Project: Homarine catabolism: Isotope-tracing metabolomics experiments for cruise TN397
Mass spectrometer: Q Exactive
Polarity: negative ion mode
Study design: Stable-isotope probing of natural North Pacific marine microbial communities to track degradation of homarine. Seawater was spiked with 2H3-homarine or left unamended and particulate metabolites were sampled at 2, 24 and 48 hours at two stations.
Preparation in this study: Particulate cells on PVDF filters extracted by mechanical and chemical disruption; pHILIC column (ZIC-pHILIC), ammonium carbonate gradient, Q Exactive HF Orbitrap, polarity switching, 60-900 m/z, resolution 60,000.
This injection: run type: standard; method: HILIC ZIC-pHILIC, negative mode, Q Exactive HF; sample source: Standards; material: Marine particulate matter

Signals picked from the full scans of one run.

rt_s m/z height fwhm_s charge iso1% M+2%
111 206.0819 2.2e5 6 - - -
113 94.0398 1.3e5 13 - - -
113 148.0110 1.2e5 8 - - -
113 188.0572 7.1e4 8 - - -
113 115.0502 6.9e4 5 - - -
113 119.0162 5.9e4 4 - - -
113 87.0188 5.7e4 5 - - -
113 101.0346 5.5e4 8 - - -
113 311.1689 4.5e4 5 - - -
114 135.0442 1.8e5 6 - - -
114 114.9352 1.4e5 9 - - -
114 235.1213 9.6e4 53 - - -
115 269.0670 1.7e5 6 - - -
115 238.1277 6.2e4 14 - - -
116 149.0824 7.6e4 25 - - -
117 71.0127 4.4e5 8 - - -
117 100.9845 7.0e4 22 - - -
117 127.0755 4.4e4 7 - - -
118 117.0910 1.1e5 41 - - -
118 91.0389 6.8e4 20 - - -
118 239.1058 6.6e4 15 - - -
119 83.0127 2.5e5 9 - - -
120 214.0804 1.2e5 11 - - -
121 239.1398 6.0e4 8 - - -
121 83.0433 5.5e4 11 - - -
121 76.0028 1.1e5 25 - - -
122 69.0082 3.7e5 10 - - -
122 143.0705 2.0e5 16 - - -
122 114.0186 1.6e5 4 - - -
122 204.0886 7.5e4 9 - - -
122 112.0393 6.2e4 5 - - -
123 171.1383 6.2e4 6 - - -
124 277.0679 2.3e5 11 - - -
124 322.0393 1.1e5 6 - - -
124 123.0804 8.0e4 4 - - -
124 128.0344 7.1e4 9 - - -
124 199.1698 4.8e4 7 - - -
125 61.0046 9.8e4 11 - - -
126 117.0547 1.5e5 9 - - -
126 170.9961 6.1e4 7 - - -
127 87.0188 7.3e4 10 - - -
127 226.9845 6.5e4 11 - - -
128 187.0608 4.0e5 7 - - -
128 84.0079 2.4e5 191 - - -
128 123.0666 1.7e5 20 - - -
128 127.0503 1.2e5 19 - - -
128 199.0733 1.0e5 17 - - -
128 146.0464 6.9e4 9 - - -
129 114.9352 1.5e5 10 - - -
129 61.0364 8.7e4 33 - - -
129 201.0890 5.2e4 16 - - -
130 165.0220 2.0e5 7 - - -
131 150.0264 4.7e5 5 - - -
131 140.0456 1.2e5 15 - - -
131 107.0491 9.5e4 12 - - -
131 188.0572 8.9e4 14 - - -
131 187.0732 6.9e4 23 - - -
131 221.1546 6.1e4 6 - - -
131 61.0270 1.3e5 26 - - -
131 165.0774 1.2e5 13 - - -
131 138.0297 1.1e5 25 - - -
131 96.0444 8.5e4 13 - - -
131 117.0447 8.4e4 27 - - -
131 116.9334 6.4e4 16 - - -
132 108.0556 4.9e5 8 - - -
132 107.0240 4.4e5 20 - - -
132 67.0289 4.2e5 13 - - -
132 162.0666 3.9e5 13 - - -
132 65.9974 3.7e5 5 - - -
132 134.0713 3.4e5 8 - - -
132 175.0619 3.1e5 16 - - -
132 177.0776 3.0e5 14 - - -
132 172.0622 3.0e5 18 - - -
132 135.0666 3.0e5 14 - - -
132 84.0192 2.3e5 7 - - -
132 104.0243 2.1e5 7 - - -
132 161.0461 2.0e5 13 - - -
132 160.0621 1.9e5 12 - - -
132 119.0604 1.7e5 13 - - -
132 98.0348 1.7e5 12 - - -
132 79.0290 1.7e5 9 - - -
132 216.0888 1.6e5 28 - - -
132 151.0616 1.6e5 7 - - -
132 188.0933 1.4e5 18 - - -
132 135.0302 1.4e5 20 - - -
132 210.0784 1.2e5 18 - - -
132 117.0194 1.1e5 29 - - -
132 158.0716 1.1e5 25 - - -
132 191.0933 1.0e5 22 - - -
132 139.0504 1.0e5 24 - - -
132 164.0458 8.5e4 4 - - -
132 131.0433 7.5e4 11 - - -
132 82.9598 7.2e4 16 - - -
132 99.0440 6.6e4 12 - - -
132 237.0893 6.5e4 7 - - -
132 136.9474 4.9e4 6 - - -
133 93.0002 4.2e5 5 - - -
133 93.0178 2.2e5 5 - - -
133 198.0781 2.2e5 20 - - -
133 123.0190 9.4e4 8 - - -
133 199.1700 8.9e4 12 - - -
133 112.0142 7.3e4 13 - - -
133 93.0195 7.3e4 5 - - -
133 126.0663 7.1e4 5 - - -
133 336.3274 7.1e4 21 - - -
133 110.0237 6.9e4 8 - - -
134 74.9896 3.4e5 5 - - -
134 92.0206 3.1e5 5 - - -
134 61.0026 1.6e5 13 - - -
134 151.0392 1.1e5 6 - - -
134 134.0588 9.7e4 27 - - -
135 142.0401 1.3e5 25 - - -
135 158.0353 7.2e4 11 - - -
136 71.0127 4.9e5 4 - - -
136 116.0244 2.9e5 9 - - -
136 119.0340 1.2e5 7 - - -
136 184.0623 1.2e5 19 - - -
136 115.0291 1.1e5 31 - - -
136 93.0447 1.1e5 20 - - -
136 169.0511 9.2e4 11 - - -
136 137.0711 7.7e4 10 - - -
136 228.0696 7.2e4 11 - - -
136 61.0093 6.2e4 9 - - -
137 170.0816 3.0e5 4 - - -
137 61.1149 3.0e5 29 - - -
137 205.0714 2.4e5 27 - - -
137 137.0347 1.8e5 14 - - -
137 213.0891 1.4e5 26 - - -
137 133.0591 1.4e5 32 - - -
137 122.0714 1.3e5 5 - - -
137 111.0441 1.2e5 7 - - -
137 156.0559 1.1e5 26 - - -
137 155.0354 9.0e4 12 - - -
137 138.0300 8.8e4 7 - - -
137 196.0624 6.8e4 17 - - -
137 187.0978 6.5e4 6 - - -
137 100.0029 6.0e4 7 - - -
137 215.0096 6.0e4 21 - - -
138 319.1401 5.0e5 4 - - -
138 61.0175 4.6e5 17 - - -
138 316.1517 2.8e5 5 - - -
138 96.9590 2.8e5 44 - - -
138 141.0548 2.3e5 7 - - -
138 203.0557 2.1e5 3 - - -
138 89.0233 2.0e5 8 - - -
138 97.0647 1.4e5 11 - - -
138 141.0006 8.7e4 20 - - -
139 249.1777 5.2e4 4 - - -
140 169.0976 2.3e5 32 - - -
140 90.9702 7.8e4 13 - - -
140 101.0345 6.1e4 41 - - -
140 95.0004 5.6e4 7 - - -
140 74.9927 5.0e4 14 - - -
141 296.0826 7.9e4 10 - - -
142 116.9275 4.6e5 7 - - -
142 82.9598 7.0e4 14 - - -
143 180.0773 3.1e4 6 - - -
144 141.0661 4.0e4 9 - - -
144 102.0549 2.5e5 158 - - -
144 226.9775 3.9e4 13 - - -
145 238.1277 3.6e4 8 - - -
146 213.0887 7.8e4 8 - - -
146 135.0497 6.6e4 12 - - -
146 97.0284 6.1e4 15 - - -
146 176.0572 5.9e4 17 - - -
146 178.0615 5.5e4 14 - - -
146 187.0981 4.8e4 5 - - -
146 167.0534 4.6e4 6 - - -
146 164.0650 4.0e4 14 - - -
146 124.0588 3.5e4 5 - - -
147 248.7665 5.0e4 21 - - -
147 116.0787 3.4e4 10 - - -
148 61.0165 4.8e5 6 - - -
148 83.0433 4.9e4 10 - - -
148 237.0894 4.0e4 9 - - -
148 74.9895 3.4e4 7 - - -
149 264.1092 6.8e4 18 - - -
149 149.0825 5.4e4 22 - - -
150 170.9962 7.5e4 92 - - -
150 138.0298 6.6e4 15 - - -
152 114.9352 1.3e5 20 - - -
152 116.9334 9.2e4 15 - - -
152 337.9062 5.5e4 15 - - -
152 193.0726 3.6e4 7 - - -
152 149.0541 3.5e4 7 - - -
153 79.9562 5.5e4 10 - - -
154 222.9699 4.4e4 23 - - -
154 108.0444 3.1e4 5 - - -
155 122.0349 4.8e5 10 - - -
155 147.0304 5.8e4 12 - - -
157 138.9406 4.4e4 16 - - -
157 93.0185 4.0e4 5 - - -
157 132.0195 3.6e4 6 - - -
157 139.0615 3.4e4 6 - - -
160 157.0114 4.6e4 11 - - -
161 164.0651 3.2e4 6 - - -
162 108.0444 5.2e4 9 - - -
163 117.0193 1.0e5 26 - - -
163 211.0734 7.7e4 8 - - -
163 227.1049 5.6e4 5 - - -
163 172.0704 4.8e4 9 - - -
163 110.0713 4.6e4 28 - - -
164 61.0365 8.2e4 15 - - -
164 238.1278 5.3e4 6 - - -
164 107.0604 4.0e4 5 - - -
166 96.9763 1.5e5 53 - - -
166 281.0527 5.2e4 8 - - -
166 93.0002 5.1e4 16 - - -
166 178.0726 3.6e4 6 - - -
168 128.0343 7.4e4 18 - - -
168 96.9837 5.8e4 16 - - -
168 221.1545 6.9e4 21 - - -
168 211.0734 5.1e4 11 - - -
169 116.9275 4.7e5 42 - - -
169 61.0431 5.2e4 9 - - -
171 178.0615 6.3e4 19 - - -
172 164.0458 7.7e4 35 - - -
172 94.0035 7.5e4 10 - - -
172 199.1699 4.9e4 29 - - -
172 191.0570 4.4e4 13 - - -
173 88.0393 5.3e4 29 - - -
173 226.9717 4.3e4 18 - - -
174 114.9351 1.2e5 8 - - -
174 117.0447 6.4e4 15 - - -
174 126.0302 6.2e4 23 - - -
174 113.0598 5.7e4 5 - - -
174 176.0936 4.7e4 14 - - -
174 123.9854 4.1e4 11 - - -
175 228.0888 7.1e4 44 - - -
175 96.0443 6.3e4 10 - - -
176 227.2015 4.3e4 16 - - -
176 135.0383 4.1e4 6 - - -
176 229.0843 4.1e4 5 - - -
177 239.1399 6.1e4 49 - - -
178 68.0242 6.8e4 16 - - -
178 111.0440 5.0e4 6 - - -
179 105.9823 5.9e4 16 - - -
180 100.9845 7.2e4 45 - - -
180 281.0525 5.1e4 5 - - -
180 151.0505 4.4e4 16 - - -
181 170.0465 4.4e4 8 - - -
182 129.0547 3.0e5 55 - - -
182 61.0047 1.2e5 6 - - -
182 189.0888 5.3e4 12 - - -
182 91.0389 4.9e4 7 - - -
182 214.0772 4.1e4 10 - - -
183 61.0174 4.9e5 4 - - -
183 131.0704 2.8e5 36 - - -
183 304.0790 2.6e5 21 - - -
183 277.0598 1.6e5 31 - - -
183 285.0730 9.4e4 28 - - -
183 452.1714 6.0e4 24 - - -
183 248.7659 5.2e4 17 - - -
184 112.0142 4.8e4 11 - - -
185 155.0355 1.1e5 22 - - -
185 114.9351 1.0e5 10 - - -
185 211.0734 5.4e4 4 - - -
186 174.0779 2.0e5 4 - - -
186 204.0886 1.1e5 6 - - -
186 119.0352 1.0e5 39 - - -
186 143.0353 9.8e4 45 - - -
186 110.9747 8.6e4 5 - - -
186 243.1000 8.0e4 6 - - -
186 93.0195 6.9e4 31 - - -
186 279.0567 6.7e4 32 - - -
186 239.1128 4.7e4 54 - - -
186 88.0393 4.6e4 9 - - -
188 110.9569 8.4e4 5 - - -
188 123.9890 3.5e4 6 - - -
189 61.0361 9.5e4 22 - - -
189 111.9363 5.7e4 14 - - -
189 473.2829 5.2e4 17 - - -
190 110.0713 7.3e4 52 - - -
190 227.1048 7.1e4 12 - - -
190 218.1045 5.1e4 14 - - -
190 139.0616 4.4e4 5 - - -
191 142.0501 7.4e4 24 - - -
193 201.0889 7.6e4 28 - - -
194 76.9868 3.9e5 7 - - -
194 123.0666 2.1e5 13 - - -
194 95.0603 1.2e5 12 - - -
194 125.0710 8.8e4 25 - - -
194 196.0624 7.9e4 22 - - -
194 248.7664 7.0e4 9 - - -
194 82.9598 6.4e4 15 - - -
194 189.0889 5.1e4 5 - - -
194 179.0568 5.0e4 14 - - -
195 97.0396 4.5e5 31 - - -
195 93.0083 3.7e5 15 - - -
195 65.9974 3.3e5 9 - - -
195 173.0826 3.1e5 15 - - -
195 69.0082 2.9e5 10 - - -
195 135.0667 2.8e5 42 - - -
195 202.0731 2.0e5 15 - - -
195 104.0243 2.0e5 10 - - -
195 148.0620 1.9e5 14 - - -
195 213.0891 1.8e5 13 - - -
195 94.0399 1.7e5 12 - - -
195 119.0240 1.5e5 24 - - -
195 61.0026 1.5e5 7 - - -
195 152.0457 1.5e5 5 - - -
195 112.0506 1.5e5 5 - - -
195 98.0349 1.5e5 30 - - -
195 166.0616 1.4e5 5 - - -
195 151.0617 1.3e5 29 - - -
195 147.0303 9.5e4 71 - - -
195 146.0463 9.3e4 65 - - -
195 112.0393 8.9e4 31 - - -
195 80.0242 8.2e4 27 - - -
195 96.0444 8.1e4 40 - - -
195 110.0236 7.0e4 43 - - -
195 151.0504 7.0e4 10 - - -
195 226.9679 6.3e4 15 - - -
195 193.0726 6.2e4 17 - - -
195 99.0553 5.7e4 25 - - -
195 134.0544 5.1e4 6 - - -
196 95.9790 2.9e5 60 - - -
196 73.0157 1.0e5 70 - - -
196 117.0910 8.8e4 16 - - -
196 227.2017 6.2e4 5 - - -
196 97.0032 5.8e4 13 - - -
196 159.0303 5.4e4 8 - - -
196 115.0058 4.3e4 5 - - -
197 114.9351 7.7e4 9 - - -
197 96.0193 6.9e4 8 - - -
197 124.0587 6.6e4 7 - - -
198 135.0383 5.1e4 8 - - -
199 137.0459 8.7e4 50 - - -
199 146.0544 8.1e4 20 - - -
200 61.0359 1.0e5 21 - - -
200 188.0572 1.0e5 30 - - -
200 169.0512 8.4e4 13 - - -
200 131.0434 8.4e4 21 - - -
200 187.0732 8.1e4 19 - - -
200 147.0556 7.2e4 9 - - -
200 211.0735 7.1e4 5 - - -
200 191.0570 7.0e4 6 - - -
200 176.0823 6.9e4 51 - - -
201 87.0076 1.5e5 39 - - -
201 114.9351 1.2e5 5 - - -
201 238.1277 6.0e4 16 - - -
202 156.0559 1.2e5 49 - - -
203 61.0368 6.5e4 8 - - -
206 139.0697 9.2e4 25 - - -
206 239.1401 5.8e4 18 - - -
207 171.1383 7.2e4 42 - - -
207 226.9652 5.3e4 6 - - -
207 205.0719 4.8e4 7 - - -
208 100.9845 7.6e4 37 - - -
208 293.1762 7.0e4 51 - - -
209 165.0775 1.5e5 35 - - -
209 155.0355 8.7e4 23 - - -
209 99.0553 7.3e4 9 - - -
210 79.0290 1.0e5 12 - - -
210 94.0035 8.2e4 6 - - -
210 137.0711 6.9e4 15 - - -
210 164.0458 6.3e4 8 - - -
211 76.0028 1.2e5 14 - - -
211 96.9837 8.0e4 32 - - -
211 178.0728 5.0e4 5 - - -
211 112.9845 3.8e4 6 - - -
211 72.9919 8.8e4 36 - - -
211 91.0389 8.0e4 24 - - -
211 116.9333 6.0e4 11 - - -
212 85.0396 1.0e5 18 - - -
212 123.0189 9.7e4 42 - - -
212 117.0447 8.0e4 35 - - -
212 221.1544 7.3e4 6 - - -
212 227.1048 6.4e4 8 - - -
212 211.0734 5.1e4 11 - - -
212 229.0842 4.9e4 16 - - -
213 61.0271 1.3e5 61 - - -
213 214.0814 1.0e5 10 - - -
213 139.0504 9.2e4 20 - - -
214 61.1149 2.9e5 7 - - -
215 149.0824 8.2e4 53 - - -
215 230.1045 6.5e4 6 - - -
216 158.0464 1.3e5 18 - - -
217 201.0777 9.3e4 18 - - -
217 80.0242 7.9e4 9 - - -
217 148.0700 7.0e4 8 - - -
217 68.0242 6.2e4 5 - - -
217 150.0301 6.1e4 12 - - -
217 228.0890 5.9e4 11 - - -
218 191.0933 9.6e4 39 - - -
218 336.3276 7.7e4 60 - - -
218 159.0303 5.1e4 6 - - -
218 194.9054 5.0e4 15 - - -
219 257.0780 9.8e4 14 - - -
220 238.1277 5.8e4 11 - - -
220 255.0998 5.0e4 9 - - -
221 134.0588 9.0e4 77 - - -
221 239.1401 6.6e4 11 - - -
222 171.1383 7.5e4 6 - - -
223 100.0029 7.3e4 8 - - -
223 264.1092 5.7e4 8 - - -
224 251.0979 6.9e4 8 - - -
225 82.9598 6.5e4 14 - - -
225 199.1699 6.5e4 23 - - -
226 284.2678 1.6e5 99 - - -
